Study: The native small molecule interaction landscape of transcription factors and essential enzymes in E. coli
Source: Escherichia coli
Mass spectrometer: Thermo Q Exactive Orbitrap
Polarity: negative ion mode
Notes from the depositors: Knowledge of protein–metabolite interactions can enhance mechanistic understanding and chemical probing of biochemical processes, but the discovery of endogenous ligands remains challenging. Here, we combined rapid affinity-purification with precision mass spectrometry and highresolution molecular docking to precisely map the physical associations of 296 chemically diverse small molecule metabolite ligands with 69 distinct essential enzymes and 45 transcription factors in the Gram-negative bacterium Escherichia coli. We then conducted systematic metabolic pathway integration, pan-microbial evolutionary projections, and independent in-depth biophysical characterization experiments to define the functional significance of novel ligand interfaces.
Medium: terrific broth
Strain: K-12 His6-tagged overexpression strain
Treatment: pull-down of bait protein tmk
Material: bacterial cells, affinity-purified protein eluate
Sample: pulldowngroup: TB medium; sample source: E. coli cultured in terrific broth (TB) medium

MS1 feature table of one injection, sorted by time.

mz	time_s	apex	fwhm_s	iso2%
285.098	204	9.8e3	13	-
247.170	206	2.0e4	17	-
223.097	207	1.3e4	51	-
188.092	208	2.6e4	67	-
263.113	208	1.2e4	31	-
134.060	208	1.0e4	14	-
125.899	209	6.7e4	26	-
188.100	209	1.8e4	58	-
212.092	209	1.6e4	54	-
120.080	209	1.3e4	12	-
201.149	211	1.3e4	24	-
245.139	211	1.2e4	23	-
157.013	211	1.2e4	23	-
152.107	212	2.4e4	24	-
117.045	212	1.3e4	41	-
211.060	212	1.3e4	23	-
193.050	213	1.5e4	9	-
310.877	213	1.3e4	17	-
480.853	213	1.2e4	12	-
256.082	214	2.9e4	10	-
305.124	214	2.0e4	52	-
158.992	214	1.6e4	58	-
179.019	214	1.2e4	13	-
166.043	216	1.4e4	23	-
145.040	216	1.1e4	12	-
116.906	217	3.7e4	38	-
207.102	217	1.6e4	78	-
160.896	218	1.8e4	18	-
224.092	218	1.7e4	10	-
233.190	218	1.5e4	111	-
291.145	220	6.0e4	26	-
293.124	220	2.8e4	22	-
281.139	220	1.4e4	29	-
192.066	220	1.3e4	10	-
118.903	221	4.1e4	32	-
303.108	221	1.3e4	15	-
319.139	222	2.0e4	28	-
328.049	222	1.9e4	6	-
270.134	222	1.9e4	9	-
277.165	222	1.8e4	6	-
